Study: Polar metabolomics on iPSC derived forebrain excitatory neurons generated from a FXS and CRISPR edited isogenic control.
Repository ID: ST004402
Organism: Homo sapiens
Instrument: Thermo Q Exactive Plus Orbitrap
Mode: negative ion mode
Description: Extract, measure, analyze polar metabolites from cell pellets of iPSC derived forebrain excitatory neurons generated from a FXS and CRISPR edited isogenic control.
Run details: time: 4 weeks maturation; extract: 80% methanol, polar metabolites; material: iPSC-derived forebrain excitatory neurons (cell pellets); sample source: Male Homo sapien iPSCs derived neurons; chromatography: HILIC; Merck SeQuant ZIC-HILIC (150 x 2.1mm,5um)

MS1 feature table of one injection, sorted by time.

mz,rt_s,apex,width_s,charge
148.062,698,6.4e4,10,-
118.004,698,6.2e4,7,-
185.046,698,5.9e4,9,-
143.035,698,5.6e4,10,-
223.073,698,5.4e4,3,-
170.046,698,5.4e4,12,-
212.057,698,5.0e4,9,-
119.035,698,5.0e4,4,-
144.019,698,4.7e4,6,-
217.073,698,4.5e4,23,-
149.035,698,4.5e4,6,-
100.003,698,4.5e4,41,-
180.077,698,4.3e4,9,-
230.068,698,4.2e4,9,-
115.029,698,4.2e4,6,-
219.088,698,4.1e4,23,-
187.073,698,4.1e4,10,-
158.054,698,4.1e4,17,-
239.068,698,4.1e4,3,-
128.071,698,3.8e4,183,-
189.041,698,3.7e4,12,-
72.008,698,3.7e4,58,-
131.043,698,3.7e4,4,-
227.104,698,3.7e4,4,-
122.975,698,3.7e4,45,-
207.088,698,3.7e4,7,-
217.084,698,3.6e4,6,-
149.054,698,3.6e4,22,-
108.032,698,3.5e4,13,-
231.088,698,3.4e4,4,-
163.039,698,3.4e4,9,-
201.089,698,3.3e4,10,-
222.078,698,3.3e4,10,-
117.018,701,1.1e5,16,-
71.012,701,3.2e4,39,-
104.024,705,6.7e4,12,-
172.070,705,4.3e4,23,-
216.915,706,4.3e4,81,-
260.892,708,6.5e4,86,-
97.003,709,3.4e4,12,-
182.046,711,3.2e4,10,-
115.002,712,3.1e4,12,-
192.066,714,3.1e4,10,-
151.039,714,3.1e4,29,-
229.084,717,6.4e4,4,-
254.876,717,4.9e4,87,-
220.084,720,3.6e4,7,-
163.039,720,3.2e4,10,-
107.037,721,4.6e4,6,-
91.039,721,4.1e4,54,-
144.066,721,3.8e4,36,-
579.028,721,1.3e5,12,1
169.051,722,9.1e4,13,-
242.104,722,6.5e4,7,-
79.029,722,6.3e4,15,-
219.088,722,4.9e4,12,-
97.003,722,4.7e4,13,-
223.073,722,4.5e4,13,-
112.050,722,3.6e4,48,-
123.038,722,3.3e4,12,-
117.019,724,1.2e5,10,-
165.091,724,5.0e4,163,-
139.006,724,4.0e4,71,-
159.893,724,3.3e4,20,-
173.046,725,1.9e5,13,-
150.030,725,1.1e5,38,-
225.089,725,1.1e5,10,-
132.019,725,8.8e4,13,-
142.040,725,8.2e4,13,-
237.089,725,7.9e4,10,-
134.071,725,7.8e4,20,-
386.034,725,7.6e4,13,1
158.035,725,6.7e4,15,-
143.035,725,6.3e4,15,-
239.105,725,6.3e4,7,-
185.046,725,5.8e4,13,-
241.084,725,5.7e4,12,1
155.035,725,5.7e4,13,-
182.046,725,5.5e4,13,-
232.084,725,5.1e4,8,-
115.029,725,5.0e4,13,-
170.046,725,4.8e4,13,-
177.041,725,4.7e4,29,-
132.039,725,4.7e4,13,-
144.019,725,4.6e4,13,-
158.054,725,4.5e4,13,-
180.077,725,4.2e4,15,-
188.093,725,4.1e4,15,-
215.093,725,4.0e4,12,-
146.046,725,3.9e4,12,-
181.051,725,3.9e4,6,-
218.068,725,3.9e4,39,-
164.065,725,3.9e4,7,-
186.067,725,3.8e4,12,-
117.045,725,3.8e4,17,-
160.892,725,3.5e4,36,-
126.030,725,3.5e4,13,-
231.088,725,3.4e4,6,-
187.098,725,3.3e4,19,-
227.105,725,3.2e4,6,-
227.068,725,3.2e4,9,-
207.088,725,3.2e4,13,-
75.007,727,1.6e5,44,-
104.024,727,5.8e4,15,-
220.899,727,5.5e4,87,-
84.019,727,5.1e4,4,-
212.057,727,3.8e4,13,-
172.070,727,3.7e4,13,-
197.083,727,3.2e4,10,-
136.961,730,6.1e4,192,-
122.975,730,3.8e4,16,-
192.102,730,3.1e4,7,-
163.039,731,3.1e4,9,-
74.992,733,1.3e5,84,-
136.949,734,9.2e4,138,-
149.046,735,1.9e5,12,-
216.089,735,1.3e5,22,-
117.019,735,1.1e5,7,-
137.046,735,5.9e4,10,-
79.029,735,4.5e4,12,-
126.019,735,4.2e4,12,-
155.045,735,4.0e4,10,-
94.040,735,3.7e4,10,-
123.038,735,3.6e4,10,-
97.003,735,3.4e4,12,-
119.035,735,3.4e4,13,-
172.070,735,3.1e4,10,-
134.071,737,7.1e4,22,-
151.061,737,5.5e4,9,-
141.030,737,3.4e4,13,-
158.035,738,7.3e4,12,-
243.100,738,5.9e4,10,-
190.061,738,4.6e4,10,-
149.054,738,3.6e4,12,-
294.868,738,3.4e4,83,-
189.041,738,3.3e4,13,-
273.111,738,3.1e4,4,-
93.008,740,1.8e5,22,-
158.046,740,1.1e5,12,-
120.019,740,9.6e4,12,-
147.030,740,8.6e4,22,-
178.061,740,8.5e4,12,-
169.051,740,6.6e4,22,-
177.041,740,5.3e4,20,-
185.046,740,5.0e4,12,-
182.046,740,4.9e4,19,-
149.035,740,4.8e4,12,-
217.073,740,4.4e4,20,-
215.093,740,4.2e4,20,-
188.093,740,4.0e4,12,-
115.029,740,3.4e4,17,-
207.088,740,3.3e4,9,-
218.104,740,3.2e4,10,-
135.038,740,3.1e4,20,-
117.019,741,1.1e5,4,-
94.003,741,1.0e5,12,-
160.062,741,9.0e4,12,-
138.030,741,8.6e4,13,-
159.030,741,8.1e4,10,-
123.030,741,5.3e4,12,-
147.055,741,4.0e4,7,-
115.050,741,3.8e4,41,-
153.030,741,3.6e4,15,-
93.044,741,3.5e4,10,-
115.014,741,3.1e4,12,-
216.934,743,4.0e4,42,-
199.062,747,7.8e4,10,-
238.898,747,4.4e4,81,-
278.891,747,4.2e4,83,-
207.088,747,4.1e4,7,-
158.054,747,3.5e4,7,-
147.055,747,3.3e4,9,-
222.078,747,3.2e4,3,-
87.044,749,2.2e5,80,-
238.910,749,7.9e4,90,-
170.942,751,1.6e5,17,-
74.023,751,1.6e5,41,-
94.003,751,1.1e5,4,-
117.019,751,9.7e4,15,-
155.035,751,7.9e4,22,-
190.061,751,5.3e4,7,-
137.046,751,5.0e4,9,-
220.084,751,4.2e4,10,-
94.040,751,4.1e4,6,-
118.003,751,3.8e4,9,-
126.030,751,3.3e4,9,-
155.045,751,3.2e4,6,-
198.936,751,3.1e4,32,-
152.926,753,9.1e4,237,-
185.118,753,3.1e4,36,-
122.975,757,3.3e4,25,-
125.899,759,4.3e4,9,-
107.933,759,3.9e4,22,-
440.022,762,7.5e4,13,-
236.870,762,6.2e4,122,-
441.944,762,3.2e4,10,-
160.051,763,2.4e5,6,-
173.046,763,2.4e5,6,-
110.024,763,2.4e5,12,-
202.073,763,2.4e5,6,-
